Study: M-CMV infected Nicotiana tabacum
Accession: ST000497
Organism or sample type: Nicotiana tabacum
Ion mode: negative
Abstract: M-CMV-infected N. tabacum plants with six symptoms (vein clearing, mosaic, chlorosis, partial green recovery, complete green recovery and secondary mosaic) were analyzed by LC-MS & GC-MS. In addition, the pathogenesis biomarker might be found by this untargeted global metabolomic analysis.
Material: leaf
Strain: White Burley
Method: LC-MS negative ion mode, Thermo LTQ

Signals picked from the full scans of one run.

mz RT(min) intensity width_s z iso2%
86.9 0.71 3.4e4 3 - -
149.0 0.71 2.0e4 6 - -
278.9 0.71 1.7e4 3 - -
87.0 0.71 3.0e4 4 - -
128.0 0.71 1.6e4 2 - -
154.0 0.72 3.3e4 3 1 -
364.0 0.72 1.9e4 4 - -
103.0 0.72 1.0e4 9 - -
368.1 0.72 9.6e3 2 - -
134.9 0.73 6.8e4 4 - -
91.0 0.73 6.1e4 4 - -
260.8 0.73 2.5e4 8 - -
119.0 0.73 1.8e4 19 - -
129.0 0.73 9.2e3 18 - -
160.9 0.74 1.4e5 8 - -
163.0 0.74 1.7e4 8 - -
189.1 0.74 1.2e4 3 - -
355.2 0.74 1.1e4 3 - -
174.9 0.74 9.5e3 4 - -
298.9 0.74 8.5e3 4 - -
153.0 0.74 8.2e3 4 - -
114.1 0.75 1.6e4 2 - -
260.0 0.75 7.3e3 5 - -
415.2 0.75 7.9e4 3 1 8
453.2 0.75 2.2e4 2 1 15
259.0 0.75 1.0e4 3 - -
437.2 0.76 8.3e3 3 1 -
253.1 0.77 4.3e4 3 - -
159.1 0.77 8.6e3 5 - -
391.1 0.77 7.1e3 4 - -
160.2 0.77 3.4e4 3 - -
158.1 0.78 1.5e4 3 - -
284.1 0.78 1.0e4 2 - -
254.1 0.79 1.5e4 4 - -
222.7 0.81 3.4e4 20 - -
188.1 0.81 1.7e4 2 - -
204.1 0.81 6.6e3 3 - -
173.0 0.81 3.4e4 2 - -
116.1 0.86 3.4e4 2 - -
310.9 0.88 7.3e3 2 1 -
174.0 0.89 8.1e3 2 - -
303.9 0.91 1.0e4 2 1 -
260.1 0.91 7.1e3 2 - -
329.1 0.95 1.2e4 2 1 6
197.0 1.03 1.0e4 2 1 -
395.1 1.03 8.6e3 2 1 -
151.0 1.07 4.3e5 2 1 5
208.9 1.07 1.6e4 2 1 28
343.0 1.07 1.2e4 2 1 22
268.7 1.07 1.1e4 2 - -
312.6 1.07 1.0e4 2 1 9
148.1 1.08 7.5e3 2 - -
373.2 1.12 6.6e3 2 1 5
279.0 1.12 7.3e3 3 1 -
122.1 1.15 1.3e4 2 - -
330.0 1.17 1.0e4 3 1 7
218.0 1.18 2.6e5 2 1 5
123.0 1.18 2.1e4 78 - -
309.1 1.18 1.1e4 2 1 -
180.0 1.19 2.1e4 5 1 -
247.0 1.19 9.6e3 3 - -
167.9 1.20 5.3e4 2 1 -
98.2 1.21 7.2e3 5 - -
150.0 1.24 1.6e4 4 - -
187.0 1.25 6.3e4 2 1 2
242.1 1.25 1.6e4 2 1 -
244.0 1.29 2.1e4 2 1 10
121.0 1.29 1.1e4 90 - -
208.0 1.30 8.3e3 2 - -
216.9 1.31 7.2e3 2 - -
130.0 1.33 4.9e4 2 - -
500.2 1.34 7.2e3 2 1 9
329.0 1.35 1.2e4 2 1 -
111.0 1.37 1.2e4 2 - -
243.0 1.38 5.7e5 2 1 2
487.0 1.38 4.1e4 2 1 4
306.1 1.38 2.7e4 3 1 -
305.0 1.38 1.5e4 2 - -
288.9 1.38 1.2e4 2 1 15
315.1 1.38 1.0e4 2 1 7
281.2 1.38 7.8e3 2 - -
133.0 1.38 7.5e5 2 1 -
279.1 1.38 1.8e4 2 1 -
377.1 1.38 1.4e4 2 1 5
130.1 1.40 8.9e4 2 1 -
341.1 1.42 1.0e4 2 1 -
355.1 1.42 7.5e3 1 1 -
218.1 1.43 8.1e4 2 1 2
236.9 1.43 1.5e4 3 1 -
243.0 1.46 5.0e4 2 1 7
346.0 1.46 2.1e4 2 1 3
216.0 1.47 1.4e4 2 1 -
166.0 1.47 1.1e4 2 - -
285.1 1.51 2.7e4 2 1 3
142.1 1.51 7.5e3 2 - -
372.2 1.56 2.3e4 2 1 13
385.2 1.57 1.5e4 2 - -
386.2 1.58 1.2e4 2 1 -
282.1 1.59 1.1e4 1 - -
134.0 1.60 3.9e5 2 1 -
196.9 1.60 4.1e4 2 1 -
299.1 1.60 1.1e4 2 1 -
207.0 1.60 8.2e3 2 1 -
169.9 1.60 8.2e3 2 - -
250.7 1.60 8.0e3 2 1 -
293.1 1.61 1.2e4 2 1 -
261.0 1.63 1.2e4 2 1 28
257.1 1.63 1.7e4 2 1 -
232.1 1.63 7.4e3 1 1 -
446.2 1.66 1.0e4 1 1 7
293.1 1.67 2.0e4 1 1 -
357.2 1.68 8.0e3 3 1 -
301.0 1.70 7.7e3 1 1 -
136.0 1.71 2.0e4 3 - -
146.0 1.71 6.6e3 33 - -
330.2 1.72 3.2e4 2 1 3
201.0 1.74 1.0e4 1 1 -
243.1 1.76 6.7e3 2 - -
385.1 1.77 6.6e3 2 1 -
251.0 1.81 1.6e4 2 1 -
258.2 1.81 9.4e3 2 1 7
307.2 1.81 1.4e4 1 1 5
185.0 1.85 7.3e3 3 - -
355.0 1.89 1.1e4 2 1 5
172.1 1.91 1.8e5 2 1 1
171.1 1.92 1.1e5 2 - -
170.1 1.92 7.6e4 2 - -
169.1 1.92 2.3e4 2 - -
164.0 1.94 1.9e5 2 1 -
337.1 1.96 2.4e4 2 1 5
739.2 2.01 8.2e3 1 1 -
241.1 2.03 1.6e4 2 1 -
186.0 2.03 1.4e4 2 - -
132.1 2.11 8.5e3 3 - -
349.2 2.15 6.8e3 2 1 -
367.2 2.16 1.3e4 2 1 9
208.1 2.17 1.5e6 2 1 2
417.1 2.17 2.4e5 2 1 6
625.8 2.17 6.7e4 2 1 5
254.0 2.17 1.6e4 2 - -
664.4 2.17 1.4e4 2 1 -
624.7 2.17 1.3e4 3 - -
439.4 2.17 1.2e4 2 1 9
648.5 2.17 9.6e3 2 1 21
207.1 2.18 1.3e5 2 - -
416.4 2.18 5.5e4 2 - -
415.4 2.18 8.8e3 2 - -
206.3 2.18 6.6e3 4 - -
203.1 2.19 7.7e4 2 1 2
247.1 2.24 9.4e3 2 - -
159.1 2.26 6.7e3 2 - -
351.2 2.28 1.2e4 2 1 7
88.1 2.31 7.3e3 65 - -
337.2 2.31 7.1e3 1 1 -
215.1 2.34 7.8e3 2 1 -
307.2 2.35 9.6e3 2 1 -
279.2 2.36 7.2e3 3 1 -
299.1 2.41 1.8e4 3 1 -
337.1 2.45 2.4e4 2 1 6
421.1 2.47 1.3e4 2 1 8
351.2 2.51 2.6e4 2 1 5
349.2 2.51 7.0e3 2 - -
344.2 2.56 6.9e3 2 1 5
367.1 2.57 1.1e4 1 1 8
320.2 2.58 6.5e3 2 1 -
467.2 2.58 1.1e4 2 1 11
126.1 2.59 3.1e4 2 1 -
92.3 2.66 8.7e3 21 - -
261.1 2.73 2.5e4 2 1 -
175.0 2.76 1.4e4 2 1 -
472.3 2.80 2.5e4 2 1 5
144.9 2.80 2.1e4 38 - -
164.0 2.80 1.4e4 3 - -
203.1 2.84 8.8e3 3 1 -
171.1 2.85 2.0e4 5 - -
686.4 2.92 2.2e4 2 1 13
396.2 2.93 1.9e4 3 - -
234.0 2.93 8.1e3 3 - -
620.2 2.93 7.7e3 2 1 -
198.0 2.94 1.8e6 2 1 -
200.0 2.94 5.8e5 2 1 1
396.9 2.94 1.4e5 2 1 -
398.9 2.94 8.1e4 2 1 25
419.2 2.94 1.1e4 2 1 -
634.3 2.94 9.7e3 2 1 -
282.0 2.94 8.9e3 3 - -
636.3 2.94 8.7e3 2 1 -
421.2 2.94 8.3e3 3 1 19
243.8 2.94 7.6e3 3 - -
269.1 2.95 2.9e4 2 1 8
259.6 2.95 1.1e4 2 - -
470.0 2.95 9.9e3 2 1 -
469.0 2.95 8.0e3 1 - -
607.4 2.95 7.6e3 2 1 8
702.3 2.97 2.9e4 2 1 10
681.1 2.99 3.1e4 2 1 -
593.3 3.00 7.5e3 2 1 11
227.1 3.04 2.6e4 2 1 -
215.1 3.05 1.1e4 2 1 -
188.9 3.06 3.1e4 2 1 -
190.9 3.06 1.9e4 2 1 27
385.2 3.09 1.9e4 2 1 -
686.3 3.09 1.4e4 2 1 10
702.4 3.10 2.1e4 2 1 10
387.2 3.14 1.6e4 2 1 -
430.9 3.14 1.4e4 2 1 9
225.1 3.15 2.2e4 2 1 -
92.4 3.17 1.1e4 4 - -
242.0 3.18 5.7e5 2 1 -
244.0 3.18 5.2e5 2 1 1
486.8 3.18 4.4e4 2 1 -
488.8 3.18 2.5e4 2 - -
484.8 3.18 2.4e4 2 - -
509.0 3.18 7.0e3 2 1 -
229.2 3.23 1.8e4 2 1 -
535.2 3.24 2.2e4 4 1 7
698.4 3.25 1.5e4 2 1 12
413.3 3.26 8.8e3 2 1 -
521.2 3.32 9.5e3 2 1 7
417.3 3.33 1.0e4 2 1 -
159.1 3.35 7.7e3 2 - -
417.3 3.38 3.0e4 2 1 8
449.3 3.46 2.2e4 2 1 11
102.0 3.46 9.3e3 270 - -
411.1 3.47 7.4e3 2 1 -
455.0 3.48 1.2e4 2 1 -
463.2 3.48 7.5e3 3 1 -
343.3 3.48 7.0e3 2 1 -
519.2 3.50 7.2e3 2 1 15
92.3 3.51 1.0e4 6 - -
625.3 3.53 1.1e4 2 1 18
299.3 3.55 4.6e4 2 1 -
623.4 3.59 1.1e4 2 1 -
169.0 3.60 2.1e4 2 1 -
299.2 3.61 1.6e4 2 1 8
431.2 3.61 1.5e4 3 - -
92.3 3.64 9.4e3 11 - -
431.3 3.66 4.7e4 2 1 5
821.3 3.67 5.9e4 2 1 13
215.1 3.67 7.1e3 2 - -
481.3 3.72 2.8e4 3 1 6
463.2 3.72 1.5e4 2 1 8
341.2 3.75 1.0e4 2 1 -
517.2 3.77 1.4e4 2 1 -
461.3 3.79 1.2e4 2 1 -
587.5 3.80 7.1e3 2 1 14
83.0 3.81 7.2e3 122 - -
325.2 3.82 1.0e4 2 1 21
835.4 3.83 1.9e4 2 1 16
341.2 3.83 1.1e4 2 1 -
369.0 3.86 1.1e4 2 1 -
449.3 3.90 7.2e3 2 1 -
481.2 3.95 2.0e4 6 1 7
413.3 3.96 6.6e3 2 1 -
357.2 3.97 7.8e3 2 1 16
601.5 3.98 6.7e3 3 1 11
819.3 4.00 1.1e4 2 1 15
289.2 4.00 8.6e3 2 1 -
291.2 4.04 7.6e3 2 1 -
371.2 4.04 7.5e3 3 1 -
242.2 4.09 5.9e4 2 1 -
92.3 4.16 1.3e4 11 - -
805.4 4.17 2.2e4 2 1 17
158.2 4.17 2.2e6 2 1 1
157.3 4.17 2.8e5 2 - -
449.2 4.17 9.2e3 2 1 -
327.3 4.18 1.1e6 2 1 3
654.9 4.18 5.5e4 2 1 2
92.9 4.18 4.5e4 9 1 -
349.2 4.18 1.4e4 2 1 10
677.4 4.18 1.1e4 2 1 10
363.1 4.18 7.3e3 2 1 -
156.3 4.19 5.1e4 2 - -
155.2 4.19 1.3e4 3 - -
275.2 4.22 9.9e3 2 1 -
203.1 4.23 1.1e4 2 - -
333.2 4.26 1.5e4 2 1 -
327.3 4.27 4.6e4 2 1 -
173.0 4.28 1.8e4 2 1 -
329.3 4.30 2.2e4 2 1 -
329.3 4.41 7.0e5 2 1 3
659.0 4.41 2.6e4 1 1 -
351.2 4.41 9.7e3 2 1 -
413.1 4.41 6.5e3 3 - -
803.4 4.44 5.2e4 2 1 10
327.2 4.45 8.5e3 2 - -
329.3 4.47 1.4e5 2 1 -
353.2 4.47 1.2e4 2 1 8
92.3 4.48 9.6e3 12 - -
307.2 4.50 1.3e4 2 1 -
327.3 4.53 8.5e3 2 - -
456.4 4.53 7.7e3 2 1 9
311.2 4.55 1.5e4 2 1 -
329.3 4.57 3.4e4 2 1 -
325.3 4.57 1.2e4 2 1 -
349.3 4.58 1.2e4 2 1 -
341.3 4.61 1.1e4 3 1 -
197.1 4.65 1.2e4 2 - -
309.2 4.68 3.6e4 2 1 -
157.1 4.73 2.7e4 3 - -
715.1 4.74 1.0e4 3 1 14
187.1 4.75 1.8e4 2 1 -
333.3 4.75 8.8e3 3 - -
377.1 4.77 1.2e4 2 1 -
293.2 4.77 2.6e5 2 1 3
305.2 4.78 6.6e3 2 1 -
343.4 4.79 9.2e3 2 1 -
327.3 4.80 7.7e3 2 - -
310.3 4.85 7.9e3 5 - -
311.3 4.86 2.2e4 2 - -
483.0 4.89 1.3e4 1 - -
197.1 4.90 3.0e4 2 1 -
423.3 4.90 8.0e3 1 1 27
311.2 4.90 2.5e4 2 1 -
310.3 4.90 1.5e4 2 - -
92.3 4.91 1.0e4 10 - -
315.3 4.92 1.8e4 2 1 -
309.3 4.94 8.0e4 2 1 -
307.3 4.94 1.2e4 2 - -
291.2 4.95 1.1e4 1 - -
277.3 4.95 1.1e4 2 1 -
211.1 4.97 8.4e3 2 1 -
265.1 4.98 1.7e4 2 1 -
226.2 4.99 1.8e4 2 - -
190.3 5.00 9.4e5 2 1 1
188.5 5.00 3.8e4 2 - -
189.3 5.01 8.5e4 2 - -
291.3 5.01 4.8e4 2 1 -
323.3 5.01 2.0e4 1 - -
699.2 5.01 6.9e3 3 1 12
144.2 5.01 6.6e3 19 - -
171.2 5.02 1.4e4 3 - -
309.3 5.03 3.6e4 3 1 -
505.5 5.03 8.2e3 2 - -
337.2 5.05 3.7e4 3 1 -
315.3 5.05 1.3e4 2 - -
707.4 5.05 6.8e3 2 1 16
311.3 5.05 6.7e4 5 1 -
365.3 5.05 1.2e4 2 1 -
250.3 5.05 7.3e3 2 - -
277.1 5.06 1.2e4 1 1 -
317.4 5.07 9.7e3 2 - -
179.1 5.09 1.8e4 87 - -
483.1 5.09 9.0e3 2 - -
447.3 5.09 3.3e4 1 1 6
437.3 5.09 9.2e3 1 1 -
183.1 5.09 9.1e3 17 - -
267.3 5.10 2.0e4 2 1 -
335.4 5.11 1.3e4 2 1 -
365.3 5.12 1.9e4 2 1 -
321.2 5.12 8.1e3 2 - -
269.3 5.13 1.7e4 4 - -
367.3 5.13 7.1e3 2 1 -
292.5 5.13 3.8e4 2 - -
194.2 5.13 8.3e3 2 - -
293.3 5.14 3.5e5 2 1 3
291.3 5.14 1.0e5 2 - -
315.4 5.15 5.8e4 2 - -
313.3 5.15 4.0e4 2 1 -
619.1 5.15 7.4e3 3 1 -
277.2 5.15 1.4e4 2 1 -
607.2 5.16 7.3e4 2 1 7
185.1 5.16 1.5e4 16 - -
271.4 5.16 8.5e3 3 - -
315.4 5.19 8.2e4 1 1 -
381.3 5.19 1.2e4 3 1 -
321.3 5.20 9.4e4 2 1 7
263.3 5.20 3.4e4 2 1 8
635.2 5.20 7.4e3 2 1 -
456.8 5.21 5.0e4 2 1 -
413.1 5.21 1.9e4 4 - -
691.4 5.21 8.6e3 2 - -
193.2 5.21 7.8e3 2 - -
325.3 5.21 6.7e3 3 - -
295.4 5.22 1.6e5 2 1 -
293.3 5.22 8.1e4 3 1 -
649.1 5.22 1.8e4 3 1 13
579.1 5.22 1.7e4 2 - -
633.2 5.22 1.4e4 2 1 -
412.9 5.22 1.1e4 4 - -
343.3 5.22 1.1e4 2 - -
395.3 5.22 7.4e3 3 1 -
277.3 5.23 9.3e3 2 1 -
319.3 5.23 2.1e4 2 - -
320.5 5.23 9.5e3 3 - -
621.2 5.24 2.9e5 2 1 7
593.3 5.24 1.3e4 3 - -
341.4 5.24 6.5e3 2 - -
222.4 5.25 1.1e4 1 - -
551.2 5.25 8.0e3 2 - -
199.2 5.26 1.1e5 2 1 2
315.3 5.26 5.0e4 2 1 -
323.4 5.26 6.9e3 7 - -
385.3 5.27 2.6e4 2 1 -
295.3 5.28 1.4e5 3 1 -
297.3 5.29 1.0e5 5 1 -
593.1 5.29 3.4e4 2 1 -
579.1 5.29 1.5e4 2 1 -
833.3 5.29 1.5e4 8 - -
307.3 5.29 1.1e4 3 - -
